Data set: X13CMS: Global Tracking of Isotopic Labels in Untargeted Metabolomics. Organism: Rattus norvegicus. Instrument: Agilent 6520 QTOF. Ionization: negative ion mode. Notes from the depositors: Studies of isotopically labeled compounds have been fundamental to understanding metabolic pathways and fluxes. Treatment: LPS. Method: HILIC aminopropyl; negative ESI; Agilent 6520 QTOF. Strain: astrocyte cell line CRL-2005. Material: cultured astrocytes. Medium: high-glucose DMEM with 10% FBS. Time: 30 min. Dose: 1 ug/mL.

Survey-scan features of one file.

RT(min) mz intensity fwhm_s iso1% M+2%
18.09 989.860 2.5e3 17 - -
18.11 737.914 4.1e3 52 - -
18.11 670.942 3.9e3 69 - -
18.11 843.933 3.2e3 9 - -
18.11 767.892 3.2e3 22 - -
18.11 795.878 2.8e3 31 - -
18.11 943.424 2.7e3 27 - -
18.11 777.907 2.7e3 19 - -
18.11 959.878 2.7e3 22 - -
18.11 482.897 2.6e3 11 - -
18.12 948.861 5.2e3 50 - -
18.12 950.867 2.8e3 19 - -
18.12 1071.856 2.6e3 24 - -
18.12 1252.816 2.5e3 12 - -
18.12 900.899 2.5e3 7 - -
18.14 808.902 1.1e4 57 - -
18.14 611.994 4.4e3 19 - -
18.14 424.933 4.3e3 76 - -
18.14 693.993 4.2e3 8 - -
18.14 646.898 4.1e3 81 - -
18.14 877.879 3.0e3 25 - -
18.14 720.944 2.7e3 8 - -
18.14 1031.876 2.6e3 22 - -
18.15 806.904 9.8e3 58 - -
18.15 669.970 3.9e3 14 - -
18.15 809.916 3.8e3 35 - -
18.15 564.896 3.7e3 64 - -
18.15 506.009 3.2e3 14 - -
18.15 961.964 2.7e3 11 - -
18.15 990.866 2.6e3 8 - -
18.15 844.819 2.6e3 8 - -
18.17 724.902 1.1e4 63 43 109
18.17 784.860 7.6e3 59 - -
18.17 728.899 4.8e3 49 - -
18.17 786.861 4.4e3 45 - -
18.17 587.944 3.5e3 17 - -
18.17 588.008 3.3e3 16 - -
18.17 924.822 3.2e3 26 - -
18.17 995.936 3.2e3 10 - -
18.17 867.887 3.0e3 8 - -
18.17 754.885 2.8e3 37 - -
18.17 943.911 2.8e3 10 - -
18.17 949.888 2.7e3 8 - -
18.17 215.032 2.6e3 20 - -
18.18 888.905 7.0e3 62 - -
18.18 782.860 5.2e3 54 - -
18.18 585.945 4.8e3 46 - -
18.18 402.974 4.2e3 95 - -
18.18 708.921 2.9e3 14 - -
18.18 947.873 2.8e3 22 - -
18.20 831.963 5.5e3 20 - -
18.20 1006.818 3.0e3 27 - -
18.20 837.883 2.7e3 12 - -
18.21 644.900 1.1e4 68 - -
18.21 866.861 5.7e3 58 - -
18.21 879.996 4.0e3 4 - -
18.21 421.942 3.7e3 76 - -
18.21 868.863 3.4e3 40 - -
18.21 783.881 2.9e3 22 - -
18.21 283.978 2.7e3 38 - -
18.21 802.934 2.4e3 8 - -
18.23 774.029 7.3e3 7 - -
18.23 913.956 3.9e3 13 - -
18.23 864.865 3.9e3 58 69 -
18.23 484.977 3.6e3 67 - -
18.23 505.995 3.4e3 5 - -
18.23 762.819 2.8e3 15 - -
18.25 560.898 1.1e4 71 - -
18.25 667.991 6.1e3 8 - -
18.25 700.859 5.7e3 68 - -
18.25 937.964 3.4e3 8 - -
18.25 761.919 3.0e3 5 - -
18.26 702.858 7.8e3 66 - -
18.26 842.821 3.6e3 52 - -
18.26 587.982 3.2e3 6 - -
18.26 901.900 2.9e3 8 - -
18.26 755.879 2.7e3 26 - -
18.26 1076.911 2.6e3 11 90 -
18.26 260.927 2.5e3 62 - -
18.26 1136.875 2.5e3 4 - -
18.28 949.885 2.8e3 13 - -
18.28 825.873 2.6e3 16 - -
18.29 320.970 4.9e3 88 - -
18.29 879.976 3.4e3 7 - -
18.29 950.855 2.7e3 17 - -
18.29 865.891 2.5e3 11 - -
18.29 925.876 2.5e3 22 - -
18.31 562.898 1.1e4 69 - -
18.31 692.047 1.0e4 31 - -
18.31 480.897 8.1e3 75 - -
18.31 620.855 6.0e3 66 - -
18.31 760.819 4.3e3 68 - -
18.31 119.972 3.0e3 78 - -
18.31 867.900 3.0e3 14 - -
18.32 398.891 8.9e3 79 - -
18.32 739.945 2.8e3 8 - -
18.32 903.923 2.5e3 10 - -
18.32 743.867 2.4e3 7 - -
18.34 693.971 3.2e3 4 - -
18.34 779.904 2.4e3 11 - -
18.36 478.896 9.2e3 69 - -
18.36 774.041 6.8e3 15 - -
18.36 704.856 4.4e3 61 - -
18.36 587.988 3.4e3 8 - -
18.36 785.889 3.0e3 8 - -
18.36 821.930 2.9e3 9 - -
18.37 611.974 3.3e3 9 - -
18.37 622.856 3.2e3 55 - -
18.37 1054.876 2.5e3 8 - -
18.39 643.961 4.4e3 12 - -
18.39 812.002 3.1e3 9 - -
18.39 752.937 2.9e3 6 - -
18.39 575.972 2.8e3 9 - -
18.39 703.899 2.8e3 31 - -
18.40 668.007 7.0e3 22 - -
18.40 761.882 2.9e3 17 - -
18.40 253.030 2.7e3 13 - -
18.40 903.898 2.4e3 8 - -
18.42 749.991 5.3e3 18 - -
18.42 214.014 3.6e3 30 - -
18.42 339.939 3.4e3 71 - -
18.42 540.851 2.9e3 51 - -
18.42 485.033 2.8e3 8 - -
18.43 586.014 7.1e3 44 - -
18.43 730.034 6.2e3 28 - -
18.43 538.853 5.4e3 66 - -
18.43 400.889 3.5e3 54 - -
18.43 261.055 2.5e3 20 - -
18.45 422.015 1.0e4 66 - -
18.45 586.007 6.9e3 16 - -
18.45 529.058 5.6e3 23 - -
18.45 283.051 4.0e3 17 - -
18.45 506.013 3.9e3 19 - -
18.45 763.961 3.6e3 8 - -
18.45 758.822 3.3e3 56 - -
18.45 811.996 2.9e3 9 - -
18.45 844.837 2.7e3 16 - -
18.46 566.038 1.1e4 37 - -
18.46 354.018 6.8e3 38 - -
18.46 678.815 4.8e3 60 - -
18.46 253.034 3.2e3 47 - -
18.46 879.871 2.8e3 19 - -
18.46 493.977 2.7e3 54 - -
18.48 618.855 4.6e3 68 - -
18.48 774.969 4.6e3 12 - -
18.48 600.018 4.4e3 19 - -
18.48 739.928 3.1e3 8 - -
18.48 543.992 2.7e3 25 - -
18.48 751.947 2.6e3 5 - -
18.48 707.965 2.5e3 23 - -
18.50 681.977 4.2e3 20 - -
18.50 741.905 3.0e3 12 - -
18.50 821.892 3.0e3 30 - -
18.50 543.069 2.9e3 12 - -
18.50 625.987 2.8e3 14 - -
18.50 867.884 2.5e3 5 - -
18.50 567.018 2.5e3 17 - -
18.51 504.015 8.7e3 61 - -
18.51 117.975 8.5e3 110 - -
18.51 436.019 7.6e3 33 - -
18.51 680.815 3.2e3 66 - -
18.51 485.008 3.0e3 9 - -
18.51 843.866 2.8e3 25 - -
18.53 314.891 1.2e4 75 - -
18.53 705.989 5.5e3 32 - -
18.53 335.034 3.8e3 84 - -
18.53 797.877 2.9e3 6 - -
18.53 701.910 2.8e3 11 - -
18.54 238.029 1.1e4 56 - -
18.54 648.038 7.9e3 36 - -
18.54 623.993 6.5e3 48 - -
18.54 283.055 4.4e3 38 - -
18.54 845.921 2.7e3 10 - -
18.54 260.010 2.4e3 23 - -
18.56 599.951 4.9e3 42 - -
18.56 176.927 4.0e3 73 - -
18.56 659.908 3.1e3 26 - -
18.56 635.028 2.9e3 21 - -
18.56 403.030 2.9e3 44 - -
18.56 811.978 2.7e3 10 - -
18.56 575.977 2.5e3 26 - -
18.57 518.019 5.8e3 35 - -
18.57 423.092 4.0e3 28 - -
18.57 417.036 4.0e3 80 - -
18.57 601.949 3.6e3 60 - -
18.57 765.938 2.5e3 8 - -
18.59 272.016 5.2e3 44 - -
18.59 681.947 4.8e3 7 - -
18.59 561.972 4.6e3 51 - -
18.59 728.884 3.3e3 21 - -
18.59 596.811 3.2e3 58 - -
18.59 577.906 3.0e3 16 - -
18.59 736.775 2.6e3 38 - -
18.59 693.839 2.4e3 10 - -
18.61 447.054 6.4e3 29 - -
18.61 214.009 4.1e3 25 - -
18.61 341.092 4.1e3 35 - -
18.61 587.091 3.3e3 27 - -
18.61 676.817 3.1e3 58 - -
18.62 340.013 9.5e3 70 - -
